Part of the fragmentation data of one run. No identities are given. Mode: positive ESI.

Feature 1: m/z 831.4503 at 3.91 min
mz	Rel. Int. [%]
215.142	23
229.157	28
614.329	22
758.074	19
794.756	20
827.411	25
827.448	26
828.410	29
828.903	33
831.451	100

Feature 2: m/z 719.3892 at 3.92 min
mz	Rel. Int. [%]
169.093	15
286.174	100
287.177	16
387.223	10
567.799	5
576.805	6
607.356	10
660.850	5
710.384	5
719.387	14

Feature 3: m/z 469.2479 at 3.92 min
mz	Rel. Int. [%]
86.092	34
110.066	66
118.082	61
120.075	54
129.098	55
234.121	100
262.118	34
429.252	78
455.249	89
455.750	73

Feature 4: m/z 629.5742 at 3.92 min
mz	Rel. Int. [%]
86.090	37
104.048	44
185.052	50
203.064	59
212.101	73
215.137	49
231.061	100
283.139	85
396.221	35
539.043	37

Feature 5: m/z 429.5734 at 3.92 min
mz	Rel. Int. [%]
110.066	70
155.113	36
166.060	64
205.115	69
209.099	33
209.137	61
220.107	49
237.130	100
308.170	43
395.200	38

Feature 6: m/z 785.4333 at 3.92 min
mz	Rel. Int. [%]
101.069	17
120.073	21
166.083	57
205.115	17
237.120	100
263.135	16
365.184	24
527.286	23
579.283	18
726.645	21

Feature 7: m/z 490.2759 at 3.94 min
mz	Rel. Int. [%]
118.082	33
129.098	23
159.075	15
159.109	17
173.125	100
201.119	23
205.115	65
244.127	30
391.199	17
444.242	18

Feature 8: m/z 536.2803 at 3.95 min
mz	Rel. Int. [%]
104.048	13
120.076	22
136.072	10
206.094	11
251.119	100
252.119	15
263.137	14
279.116	31
348.184	10
446.259	33

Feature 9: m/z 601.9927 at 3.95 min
mz	Rel. Int. [%]
86.091	33
120.077	39
143.114	34
215.138	71
217.131	84
227.102	31
245.127	27
544.958	100
545.289	93
545.623	48

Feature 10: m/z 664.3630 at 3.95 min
mz	Rel. Int. [%]
129.097	44
245.075	59
344.146	34
415.255	87
416.259	52
605.831	38
661.762	37
661.958	33
662.158	32
664.356	100

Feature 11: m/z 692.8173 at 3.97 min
mz	Rel. Int. [%]
213.083	35
229.149	12
277.115	21
284.119	26
364.147	17
401.203	100
402.202	20
502.246	31
589.283	17
683.270	13

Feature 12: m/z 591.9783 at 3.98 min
mz	Rel. Int. [%]
120.076	85
129.098	42
132.099	53
175.068	23
203.065	25
215.136	34
233.148	100
260.085	29
585.637	32
586.318	25

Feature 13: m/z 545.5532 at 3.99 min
mz	Rel. Int. [%]
129.098	51
159.088	78
166.059	29
186.120	30
237.132	100
343.187	28
350.217	54
451.263	43
471.269	27
516.315	63

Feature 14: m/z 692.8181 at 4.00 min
mz	Rel. Int. [%]
120.076	27
136.073	26
213.086	34
229.149	24
247.141	26
263.138	35
284.119	44
383.192	30
401.203	100
402.204	42

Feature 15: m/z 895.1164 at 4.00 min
mz	Rel. Int. [%]
279.132	29
323.168	18
410.199	14
430.227	12
527.281	100
528.286	24
624.271	10
891.427	14
892.477	22
895.117	34

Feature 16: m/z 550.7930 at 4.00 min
mz	Rel. Int. [%]
120.077	70
129.098	26
136.071	15
226.155	16
230.112	100
235.143	25
237.125	14
263.134	22
337.221	24
365.218	36

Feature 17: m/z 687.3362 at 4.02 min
mz	Rel. Int. [%]
120.077	28
229.153	100
234.167	19
251.151	22
288.116	27
440.250	40
619.674	34
619.999	21
684.354	22
685.182	18

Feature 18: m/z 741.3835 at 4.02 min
mz	Rel. Int. [%]
187.103	7
215.137	9
225.095	17
233.147	6
263.145	6
470.287	9
611.320	8
696.860	14
739.353	8
741.380	100

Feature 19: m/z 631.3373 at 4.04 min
mz	Rel. Int. [%]
118.081	45
159.088	100
183.111	22
220.108	25
229.116	56
237.132	82
245.074	38
350.217	40
451.266	55
452.266	23

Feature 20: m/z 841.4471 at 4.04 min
mz	Rel. Int. [%]
229.118	11
350.218	16
362.158	19
738.897	14
739.407	25
802.078	13
802.429	24
802.753	19
831.930	12
841.445	100

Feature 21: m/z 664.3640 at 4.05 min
mz	Rel. Int. [%]
120.076	26
245.075	100
344.145	29
492.742	31
542.321	21
557.371	46
605.827	39
662.549	48
662.741	48
664.364	68

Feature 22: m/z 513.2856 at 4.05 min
mz	Rel. Int. [%]
120.075	43
197.125	37
199.103	50
227.100	69
245.125	31
342.178	24
344.179	100
358.211	31
455.258	24
472.295	25

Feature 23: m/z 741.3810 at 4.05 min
mz	Rel. Int. [%]
120.075	23
215.141	29
229.150	28
261.154	42
263.140	21
641.356	32
738.372	41
738.568	36
739.383	49
741.389	100

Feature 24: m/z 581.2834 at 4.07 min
mz	Rel. Int. [%]
102.052	44
120.077	33
129.098	56
159.089	100
166.082	40
201.085	44
383.695	41
453.225	71
568.283	38
568.789	43

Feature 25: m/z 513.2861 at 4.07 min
mz	Rel. Int. [%]
120.077	37
143.117	24
169.133	24
227.099	40
229.115	34
341.697	27
342.179	30
344.182	100
455.275	25
486.269	26

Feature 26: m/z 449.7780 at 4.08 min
mz	Rel. Int. [%]
86.091	32
118.083	17
157.106	20
183.145	35
197.097	17
231.168	62
232.169	22
278.155	42
430.254	100
431.255	22

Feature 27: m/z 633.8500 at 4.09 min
mz	Rel. Int. [%]
173.125	48
189.086	40
201.118	44
219.132	100
270.146	41
306.167	52
615.837	44
631.674	98
632.010	93
632.348	43

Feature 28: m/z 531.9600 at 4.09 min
mz	Rel. Int. [%]
120.076	70
121.080	17
141.096	23
217.130	25
219.148	100
245.125	22
247.143	47
326.171	18
449.921	17
516.790	27

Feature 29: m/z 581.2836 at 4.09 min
mz	Rel. Int. [%]
102.049	34
120.076	100
129.099	42
159.088	58
201.081	41
215.135	33
326.178	33
329.157	36
453.223	69
568.294	50

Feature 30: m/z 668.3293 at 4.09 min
mz	Rel. Int. [%]
120.077	15
136.070	15
217.080	75
218.084	15
227.103	15
245.075	100
246.078	29
344.150	14
557.375	25
668.326	19

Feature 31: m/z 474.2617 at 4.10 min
mz	Rel. Int. [%]
86.091	57
120.077	82
129.095	63
136.073	78
147.109	80
251.097	59
253.164	100
270.192	65
278.153	83
391.232	92

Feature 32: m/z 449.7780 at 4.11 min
mz	Rel. Int. [%]
86.091	63
118.083	25
183.146	30
197.103	20
214.128	31
231.169	68
278.153	39
311.182	20
430.255	100
431.259	32

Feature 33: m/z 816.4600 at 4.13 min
mz	Rel. Int. [%]
272.175	53
297.154	21
315.166	17
428.250	34
501.245	27
505.270	18
586.336	33
596.316	18
614.330	35
816.461	100

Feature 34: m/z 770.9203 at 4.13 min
mz	Rel. Int. [%]
186.120	15
214.116	24
231.166	16
458.188	22
557.268	13
557.374	19
655.836	17
712.379	33
712.882	25
770.917	100

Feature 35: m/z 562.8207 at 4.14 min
mz	Rel. Int. [%]
120.075	49
159.089	23
171.147	34
199.106	48
199.138	29
227.098	80
292.161	31
344.176	100
405.210	21
455.261	40

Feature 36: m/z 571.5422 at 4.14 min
mz	Rel. Int. [%]
86.093	59
120.075	27
185.162	25
207.113	30
227.173	27
229.152	100
362.207	30
426.216	25
474.746	67
475.244	24

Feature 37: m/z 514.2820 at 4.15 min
mz	Rel. Int. [%]
86.091	47
141.097	26
173.126	28
186.119	100
214.118	71
217.081	34
245.074	39
344.148	34
421.888	28
458.186	41

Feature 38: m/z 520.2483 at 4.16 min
mz	Rel. Int. [%]
110.067	8
136.071	18
192.099	7
235.116	25
237.122	100
238.125	14
265.116	11
285.132	12
382.185	16
497.217	7

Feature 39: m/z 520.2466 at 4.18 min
mz	Rel. Int. [%]
120.077	11
136.072	19
235.116	25
237.121	100
238.123	12
265.117	17
285.133	13
382.185	15
400.161	7
497.212	7

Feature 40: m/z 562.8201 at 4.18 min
mz	Rel. Int. [%]
171.147	29
199.105	28
199.141	23
227.101	49
292.164	18
326.168	17
344.182	100
345.184	16
455.264	28
472.287	13

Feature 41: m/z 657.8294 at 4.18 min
mz	Rel. Int. [%]
110.070	19
120.076	93
185.161	15
207.110	42
229.150	56
233.165	100
234.168	25
235.110	23
261.156	39
262.163	31

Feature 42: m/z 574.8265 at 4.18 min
mz	Rel. Int. [%]
171.144	16
199.142	11
227.101	8
229.152	29
251.149	7
344.178	9
426.213	19
474.742	100
475.245	74
475.744	24

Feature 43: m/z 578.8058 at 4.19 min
mz	Rel. Int. [%]
150.053	100
199.104	61
227.098	100
229.153	34
249.128	56
404.728	36
441.246	44
455.263	35
475.224	92
554.329	35

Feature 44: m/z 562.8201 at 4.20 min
mz	Rel. Int. [%]
118.081	22
171.146	45
199.105	42
199.140	30
227.102	63
292.161	15
342.180	22
344.180	100
345.184	17
455.265	26

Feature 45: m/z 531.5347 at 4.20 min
mz	Rel. Int. [%]
110.067	37
129.097	34
136.072	100
156.074	57
186.083	26
228.132	40
389.182	33
417.174	39
434.201	30
512.771	50

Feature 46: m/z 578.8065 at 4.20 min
mz	Rel. Int. [%]
150.056	100
197.124	29
199.103	39
227.100	74
249.126	63
405.231	32
454.745	34
475.221	53
476.224	32
554.330	33

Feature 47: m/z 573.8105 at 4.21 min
mz	Rel. Int. [%]
120.076	33
171.145	32
229.149	27
231.171	21
344.186	22
404.725	51
461.267	21
474.742	100
475.244	40
475.746	28

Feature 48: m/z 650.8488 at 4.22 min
mz	Rel. Int. [%]
173.125	7
201.121	18
230.111	100
231.115	8
237.120	11
300.187	21
337.226	11
365.215	7
594.322	16
609.335	9

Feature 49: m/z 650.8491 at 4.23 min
mz	Rel. Int. [%]
201.120	10
212.103	10
230.112	100
231.111	11
300.190	34
337.221	9
463.252	11
594.320	27
609.338	15
610.345	9

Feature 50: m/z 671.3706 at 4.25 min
mz	Rel. Int. [%]
159.085	24
231.168	20
400.209	16
464.728	42
465.229	24
500.264	18
556.621	18
557.376	100
558.377	34
635.805	34

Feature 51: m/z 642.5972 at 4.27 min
mz	Rel. Int. [%]
118.082	58
211.141	49
223.153	76
251.149	100
316.186	53
342.235	56
395.230	65
461.283	56
540.252	63
540.761	55

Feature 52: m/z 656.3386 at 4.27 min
mz	Rel. Int. [%]
101.065	16
130.062	13
270.120	15
297.119	39
298.116	39
309.119	12
315.143	11
426.174	100
427.181	25
525.244	10

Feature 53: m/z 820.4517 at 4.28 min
mz	Rel. Int. [%]
120.075	8
214.117	6
230.113	9
233.157	6
541.278	6
628.332	6
705.372	9
705.876	9
762.413	6
820.450	100

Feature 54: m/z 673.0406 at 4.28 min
mz	Rel. Int. [%]
298.120	29
426.177	100
427.175	32
525.246	100
557.373	45
615.851	37
654.352	65
655.338	42
656.360	30
673.044	87

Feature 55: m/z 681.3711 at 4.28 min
mz	Rel. Int. [%]
120.073	11
187.105	8
215.135	8
217.082	8
229.153	100
230.155	8
263.138	12
610.979	8
678.320	47
679.325	27

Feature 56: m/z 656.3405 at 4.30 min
mz	Rel. Int. [%]
101.067	30
120.074	17
159.088	15
227.098	20
270.123	45
297.121	45
298.119	44
309.119	30
398.182	20
426.175	100

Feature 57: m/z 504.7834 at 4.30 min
mz	Rel. Int. [%]
129.095	30
159.110	27
173.127	100
174.126	19
189.083	19
201.121	17
244.125	22
270.142	17
316.148	17
339.207	23

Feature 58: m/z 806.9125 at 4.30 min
mz	Rel. Int. [%]
235.142	11
672.818	29
673.324	37
673.828	14
775.374	9
803.899	16
804.387	39
804.891	17
805.379	10
806.912	100

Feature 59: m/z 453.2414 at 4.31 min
mz	Rel. Int. [%]
120.077	63
166.082	76
199.104	30
217.132	68
227.102	100
228.096	25
245.127	75
268.161	26
326.170	69
443.230	40

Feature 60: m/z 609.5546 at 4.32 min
mz	Rel. Int. [%]
102.049	33
120.076	58
132.097	34
136.073	34
159.089	100
160.091	29
279.166	41
566.305	43
568.281	48
568.784	31

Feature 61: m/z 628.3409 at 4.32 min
mz	Rel. Int. [%]
150.055	59
171.144	41
199.141	36
227.100	47
249.124	49
326.168	44
405.210	46
475.218	100
583.325	69
584.325	27

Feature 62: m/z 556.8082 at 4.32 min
mz	Rel. Int. [%]
120.076	54
129.098	49
181.106	49
209.103	54
391.198	39
400.210	37
442.751	34
524.242	45
553.306	73
556.806	100

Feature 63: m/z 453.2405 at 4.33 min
mz	Rel. Int. [%]
120.076	90
121.081	23
166.082	77
171.110	25
199.105	43
217.131	83
227.102	100
245.125	82
265.156	39
326.173	41

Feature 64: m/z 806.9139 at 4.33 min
mz	Rel. Int. [%]
215.143	17
263.145	20
279.130	26
672.819	44
673.320	56
673.824	46
803.892	37
804.391	57
804.895	29
806.910	100

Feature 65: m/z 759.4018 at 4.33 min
mz	Rel. Int. [%]
104.048	19
136.072	16
229.152	52
251.154	18
265.119	21
383.229	100
516.247	20
611.315	18
627.354	29
728.400	36

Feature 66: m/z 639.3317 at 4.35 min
mz	Rel. Int. [%]
171.148	16
199.144	10
227.100	8
249.125	10
475.219	12
540.264	100
540.764	56
541.267	22
583.320	11
639.327	8

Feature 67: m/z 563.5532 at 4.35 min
mz	Rel. Int. [%]
110.066	57
120.077	97
169.093	37
173.127	35
223.154	78
251.148	100
298.136	30
312.157	29
548.277	75
549.281	33

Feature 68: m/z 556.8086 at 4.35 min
mz	Rel. Int. [%]
86.091	48
129.098	100
181.104	49
209.100	63
391.208	58
442.744	48
466.275	48
524.247	54
541.283	53
554.301	61

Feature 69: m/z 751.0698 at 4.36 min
mz	Rel. Int. [%]
110.068	13
120.079	12
159.075	12
185.162	11
215.134	14
223.151	41
251.150	86
581.570	14
699.850	11
751.068	100

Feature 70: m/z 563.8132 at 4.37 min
mz	Rel. Int. [%]
86.091	46
120.078	65
173.126	65
197.128	46
251.150	87
302.168	89
312.156	100
379.236	59
397.245	64
548.280	67

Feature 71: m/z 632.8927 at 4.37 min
mz	Rel. Int. [%]
229.153	28
231.168	36
461.269	83
461.769	60
503.812	30
517.808	100
518.315	56
574.352	73
574.854	39
632.892	84

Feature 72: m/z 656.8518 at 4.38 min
mz	Rel. Int. [%]
104.049	23
175.104	75
189.068	34
227.102	25
306.149	60
307.154	25
326.171	24
454.749	28
583.317	39
631.312	100

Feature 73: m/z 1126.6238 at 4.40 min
mz	Rel. Int. [%]
366.138	7
506.614	4
604.325	4
632.318	4
940.177	5
1008.076	10
1008.564	5
1063.302	5
1123.586	5
1126.623	100

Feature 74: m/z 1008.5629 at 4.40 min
mz	Rel. Int. [%]
215.137	2
527.282	6
528.285	2
628.362	3
672.371	4
685.813	2
774.871	2
1004.582	3
1005.545	5
1008.561	100

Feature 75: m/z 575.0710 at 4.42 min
mz	Rel. Int. [%]
102.049	39
145.095	56
159.088	32
173.089	40
286.171	29
310.189	20
472.253	24
542.801	30
557.375	100
558.381	29

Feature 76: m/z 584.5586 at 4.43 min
mz	Rel. Int. [%]
129.099	46
145.093	100
159.087	44
173.086	36
183.111	36
228.132	61
237.133	37
554.292	35
557.375	99
581.823	37

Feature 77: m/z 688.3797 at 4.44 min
mz	Rel. Int. [%]
136.071	51
417.715	100
418.218	55
434.257	28
483.788	54
484.289	30
499.247	53
533.324	48
533.823	31
614.851	31

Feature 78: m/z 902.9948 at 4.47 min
mz	Rel. Int. [%]
117.068	13
441.270	13
477.264	41
557.366	12
588.331	29
784.640	13
899.518	19
900.501	16
901.487	14
902.994	100

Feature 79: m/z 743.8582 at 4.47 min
mz	Rel. Int. [%]
279.172	32
566.309	44
566.807	49
615.840	56
616.336	45
625.348	37
731.912	50
740.912	39
741.416	100
743.858	85

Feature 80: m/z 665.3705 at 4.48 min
mz	Rel. Int. [%]
86.091	8
120.077	10
136.071	16
173.125	100
201.121	32
288.154	11
428.287	32
429.289	10
591.348	23
592.347	8

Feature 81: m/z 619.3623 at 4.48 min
mz	Rel. Int. [%]
120.073	40
171.144	76
227.105	64
231.169	57
344.182	49
446.261	38
454.753	45
457.266	58
568.280	37
583.323	100

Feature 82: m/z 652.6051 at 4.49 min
mz	Rel. Int. [%]
120.075	24
159.072	12
187.141	100
215.136	48
229.159	13
233.165	57
280.137	12
393.220	21
523.269	12
650.183	17

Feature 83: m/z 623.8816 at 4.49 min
mz	Rel. Int. [%]
120.076	6
129.099	4
136.071	3
159.086	3
187.143	16
207.098	5
215.136	8
302.171	3
622.028	100
623.880	7

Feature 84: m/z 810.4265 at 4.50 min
mz	Rel. Int. [%]
118.079	19
120.077	17
296.155	19
316.183	33
413.239	100
414.243	22
805.922	54
806.174	52
806.420	40
810.436	38

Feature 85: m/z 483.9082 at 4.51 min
mz	Rel. Int. [%]
171.146	100
199.141	26
375.661	25
417.862	93
418.195	26
424.184	98
424.686	64
425.193	27
473.722	32
479.708	25

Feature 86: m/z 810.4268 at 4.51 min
mz	Rel. Int. [%]
316.183	19
413.239	100
414.241	34
566.810	19
805.664	36
805.923	60
806.173	92
806.414	56
806.671	35
810.430	28

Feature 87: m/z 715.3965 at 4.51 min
mz	Rel. Int. [%]
136.071	8
171.146	9
175.104	15
199.141	10
306.146	12
618.307	100
618.808	69
619.309	26
619.815	7
631.311	29

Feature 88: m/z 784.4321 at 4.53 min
mz	Rel. Int. [%]
207.095	32
320.181	30
615.839	26
616.341	23
681.386	29
681.893	16
731.905	31
732.411	24
775.428	22
784.429	100

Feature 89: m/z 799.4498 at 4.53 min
mz	Rel. Int. [%]
217.150	85
235.141	47
263.135	36
651.670	31
672.819	100
673.320	48
727.061	39
727.398	36
760.754	38
796.422	35

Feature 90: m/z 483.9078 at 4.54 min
mz	Rel. Int. [%]
120.075	27
199.146	33
245.134	23
361.663	40
410.182	37
417.863	74
418.196	56
424.182	100
450.733	23
473.727	24

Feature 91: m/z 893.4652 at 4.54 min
mz	Rel. Int. [%]
500.262	9
727.881	8
757.385	8
769.814	9
825.142	9
836.540	9
840.118	9
865.429	8
891.419	8
893.462	100

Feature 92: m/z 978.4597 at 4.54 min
mz	Rel. Int. [%]
227.101	11
311.136	14
340.185	16
505.265	100
506.268	29
668.329	18
669.330	9
813.378	14
814.392	8
978.459	36

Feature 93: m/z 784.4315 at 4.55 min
mz	Rel. Int. [%]
207.095	80
215.136	34
320.182	34
566.304	39
607.329	35
615.837	51
624.849	38
731.909	39
775.430	40
784.433	100

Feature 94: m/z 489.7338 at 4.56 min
mz	Rel. Int. [%]
120.075	100
136.072	49
166.083	78
227.100	63
283.140	82
311.138	98
312.140	20
340.181	27
390.165	44
474.206	42

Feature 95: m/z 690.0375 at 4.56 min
mz	Rel. Int. [%]
120.071	12
136.072	14
183.111	17
215.136	100
226.117	17
486.244	19
528.768	14
585.325	25
615.839	15
678.831	13

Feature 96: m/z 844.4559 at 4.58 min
mz	Rel. Int. [%]
136.073	18
417.715	75
418.213	35
499.247	32
760.419	30
793.768	19
834.424	100
835.414	37
836.430	18
840.852	19

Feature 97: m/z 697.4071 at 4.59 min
mz	Rel. Int. [%]
175.104	67
199.139	33
288.190	48
455.247	31
511.287	32
539.796	29
553.822	32
583.319	37
613.352	100
614.363	46

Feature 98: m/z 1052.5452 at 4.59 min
mz	Rel. Int. [%]
491.248	21
492.257	12
505.277	9
735.361	51
736.381	18
806.395	8
807.418	11
887.462	10
888.463	9
1052.540	100

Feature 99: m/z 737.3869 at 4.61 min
mz	Rel. Int. [%]
86.090	14
120.076	20
295.162	27
330.142	36
331.145	21
415.234	54
416.243	31
443.227	100
444.229	31
556.307	22

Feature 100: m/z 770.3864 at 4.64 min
mz	Rel. Int. [%]
136.073	98
159.072	35
187.069	93
227.100	48
417.714	28
418.217	34
505.268	100
506.273	28
556.269	42
668.334	39

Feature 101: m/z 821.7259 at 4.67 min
mz	Rel. Int. [%]
189.119	15
213.084	40
235.139	21
263.136	17
284.122	30
383.185	16
401.202	100
402.204	28
502.246	17
782.698	11

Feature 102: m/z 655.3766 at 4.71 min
mz	Rel. Int. [%]
110.066	33
212.099	21
223.153	74
246.086	17
251.148	100
359.176	44
442.268	44
472.259	34
548.277	22
571.325	45

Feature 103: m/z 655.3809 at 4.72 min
mz	Rel. Int. [%]
212.103	13
223.152	84
251.148	100
252.154	12
359.177	26
442.261	26
472.254	22
548.280	13
553.306	13
571.329	15

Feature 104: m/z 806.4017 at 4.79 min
mz	Rel. Int. [%]
120.072	4
130.060	4
184.079	4
185.162	4
215.137	4
217.112	6
557.280	4
794.022	3
804.471	5
806.403	100

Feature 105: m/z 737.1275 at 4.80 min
mz	Rel. Int. [%]
110.069	19
120.079	8
169.097	8
215.140	11
217.117	10
271.138	12
708.852	10
732.639	10
735.388	10
737.125	100

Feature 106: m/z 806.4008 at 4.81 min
mz	Rel. Int. [%]
84.077	5
159.073	6
187.143	10
207.098	6
491.243	5
672.826	7
694.036	5
732.409	5
773.084	6
806.396	100

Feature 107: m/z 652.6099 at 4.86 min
mz	Rel. Int. [%]
110.069	8
120.077	26
129.101	7
187.105	100
188.110	7
288.152	10
472.237	7
528.794	10
585.333	10
625.696	6

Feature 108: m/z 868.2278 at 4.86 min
mz	Rel. Int. [%]
120.077	14
136.068	12
187.102	64
188.102	15
215.141	12
226.149	10
229.152	15
807.480	11
808.441	11
868.219	100

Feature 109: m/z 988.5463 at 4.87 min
mz	Rel. Int. [%]
136.069	15
205.092	10
274.084	25
533.341	11
780.334	10
902.720	10
919.465	10
984.679	11
986.190	11
988.550	100

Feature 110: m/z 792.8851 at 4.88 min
mz	Rel. Int. [%]
136.070	24
159.071	39
187.070	22
221.112	29
229.156	38
605.545	98
606.555	62
746.376	22
790.916	17
791.164	100

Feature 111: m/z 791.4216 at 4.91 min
mz	Rel. Int. [%]
129.100	7
201.086	7
604.547	5
605.555	35
606.552	14
607.551	5
747.408	5
761.647	8
786.909	5
791.421	100

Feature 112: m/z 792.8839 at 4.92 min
mz	Rel. Int. [%]
129.098	12
136.077	13
184.067	14
187.108	12
605.552	100
606.553	43
680.049	12
729.885	11
751.910	12
791.173	59

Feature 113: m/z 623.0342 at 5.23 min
mz	Rel. Int. [%]
210.118	13
290.006	13
322.198	14
342.865	15
353.957	14
455.991	22
477.995	35
539.999	86
558.016	32
623.028	100

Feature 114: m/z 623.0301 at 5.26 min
mz	Rel. Int. [%]
331.948	27
352.952	22
373.972	23
413.976	25
455.996	23
457.989	26
477.985	45
540.009	96
558.016	30
623.032	100

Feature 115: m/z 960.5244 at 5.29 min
mz	Rel. Int. [%]
159.027	19
163.056	40
339.090	19
405.350	24
423.363	100
424.360	32
441.373	69
442.371	59
599.405	19
617.404	16

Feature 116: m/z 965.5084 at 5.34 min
mz	Rel. Int. [%]
84.039	3
86.098	3
110.067	3
120.078	4
157.078	4
163.056	4
187.100	3
583.308	4
642.780	3
965.507	100

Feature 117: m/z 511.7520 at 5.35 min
mz	Rel. Int. [%]
163.140	8
280.065	13
335.026	15
425.094	7
481.085	51
482.090	12
491.245	20
500.244	100
500.743	37
501.254	8

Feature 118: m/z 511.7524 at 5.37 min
mz	Rel. Int. [%]
217.194	11
280.062	31
335.019	21
425.092	11
481.087	60
491.240	19
491.732	16
499.100	11
500.244	100
500.745	31

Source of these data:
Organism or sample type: Homo sapiens
Acquired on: maXis
Material: sputum
Clinical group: cystic fibrosis
Method: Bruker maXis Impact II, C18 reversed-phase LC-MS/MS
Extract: ethyl acetate and methanol
Project: Longitudinal CF Sputum Samples
Accession: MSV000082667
